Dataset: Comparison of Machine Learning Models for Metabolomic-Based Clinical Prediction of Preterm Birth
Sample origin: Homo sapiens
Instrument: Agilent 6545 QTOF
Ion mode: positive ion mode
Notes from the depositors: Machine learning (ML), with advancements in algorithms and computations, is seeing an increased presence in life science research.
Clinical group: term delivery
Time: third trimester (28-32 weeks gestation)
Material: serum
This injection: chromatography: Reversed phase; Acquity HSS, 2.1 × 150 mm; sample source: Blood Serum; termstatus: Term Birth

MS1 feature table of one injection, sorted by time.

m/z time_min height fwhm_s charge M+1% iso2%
156.578 8.14 7.4e2 3 - - -
286.273 8.15 2.9e3 4 1 23 -
652.399 8.16 8.2e2 10 - - -
101.950 8.16 1.8e3 122 - - -
160.956 8.16 9.6e2 84 - - -
84.960 8.17 2.4e3 122 - - -
233.114 8.17 3.0e3 5 1 13 -
302.304 8.18 1.6e3 4 1 24 -
630.887 8.18 7.6e2 11 - - -
231.135 8.18 6.8e2 4 - - -
393.187 8.19 1.5e3 3 - - -
373.218 8.19 1.2e3 4 - - -
244.637 8.20 1.4e3 3 2 29 -
630.386 8.20 1.4e3 9 - - -
379.207 8.20 7.7e2 3 - - -
257.070 8.20 6.8e2 4 - - -
432.309 8.20 1.8e3 3 1 29 -
285.064 8.20 8.9e2 4 - - -
383.169 8.20 7.1e2 4 - - -
472.301 8.21 5.2e3 3 1 22 -
414.298 8.21 2.6e3 3 1 28 -
265.147 8.21 1.2e3 4 2 36 -
450.320 8.21 2.5e3 3 1 29 -
347.265 8.21 1.5e3 3 1 20 -
219.135 8.21 8.2e2 12 - - -
263.161 8.22 4.8e3 7 1 16 -
608.372 8.22 1.7e3 11 - - -
586.861 8.23 1.1e3 11 - - -
608.874 8.24 1.1e3 10 - - -
233.151 8.24 5.2e3 4 1 12 -
240.120 8.24 2.2e3 5 1 15 -
255.099 8.24 1.7e3 4 - - -
563.374 8.24 1.0e3 7 - - -
248.162 8.25 1.1e3 6 - - -
275.123 8.25 2.5e3 4 - - -
564.347 8.25 2.2e3 10 2 53 -
155.570 8.25 2.0e3 3 2 18 -
586.359 8.25 1.9e3 10 1 23 -
269.106 8.25 7.4e2 4 - - -
185.153 8.25 6.9e2 5 - - -
153.127 8.25 6.9e2 6 - - -
253.140 8.26 3.6e3 4 1 18 -
213.148 8.26 2.1e3 4 1 16 -
404.205 8.26 1.6e3 4 - - -
343.207 8.26 9.1e2 6 - - -
313.176 8.26 6.7e2 5 - - -
387.178 8.27 2.7e3 4 1 23 -
542.333 8.27 2.1e3 11 2 61 -
425.134 8.27 1.6e3 4 1 29 -
316.187 8.27 1.4e3 4 - - -
418.252 8.27 9.7e2 15 - - -
440.265 8.27 7.3e2 13 - - -
455.223 8.27 7.1e2 5 - - -
189.090 8.28 1.3e3 4 - - -
520.822 8.28 1.2e3 10 - - -
291.206 8.28 1.2e3 4 - - -
262.177 8.28 6.7e2 5 - - -
349.161 8.29 1.0e3 5 - - -
359.181 8.29 8.3e2 18 - - -
351.215 8.30 3.2e3 3 - - -
191.598 8.30 1.9e3 4 - - -
439.228 8.30 8.6e2 3 - - -
725.461 8.30 7.2e2 15 - - -
517.842 8.30 6.9e2 10 2 63 -
285.205 8.30 5.3e3 3 1 20 -
303.216 8.30 4.5e3 4 1 17 -
335.182 8.31 4.1e3 5 1 18 -
347.180 8.31 1.4e3 5 - - -
520.320 8.31 2.3e3 10 - - -
171.085 8.31 1.5e3 4 - - -
341.165 8.31 8.7e2 4 - - -
498.809 8.32 1.2e3 10 - - -
396.239 8.32 1.1e3 13 2 47 -
105.561 8.33 1.1e3 4 - - -
128.951 8.33 2.1e3 129 - - -
126.075 8.33 1.2e3 4 - - -
498.307 8.34 2.2e3 10 - - -
681.436 8.34 1.7e3 14 - - -
280.188 8.34 1.2e3 5 - - -
374.226 8.34 1.1e3 15 2 43 -
220.167 8.34 9.4e2 3 - - -
307.114 8.35 1.6e3 4 1 17 -
393.187 8.35 1.7e3 4 1 23 -
303.155 8.35 6.9e2 6 - - -
476.796 8.36 1.1e3 10 2 38 -
638.414 8.36 7.9e2 12 - - -
254.120 8.37 1.5e3 3 1 21 -
311.145 8.38 2.6e3 5 1 17 -
255.156 8.38 2.2e3 4 1 14 -
476.294 8.38 2.0e3 10 - - -
476.185 8.38 1.6e3 3 1 20 -
279.192 8.38 1.4e3 6 - - -
221.117 8.38 1.3e3 4 - - -
233.590 8.38 9.4e2 4 - - -
195.583 8.38 7.9e2 5 - - -
235.130 8.38 7.8e2 5 - - -
593.385 8.38 4.1e3 12 1 28 -
637.410 8.38 2.8e3 14 - - -
407.182 8.38 2.2e3 3 1 27 -
224.604 8.38 2.2e3 4 2 30 -
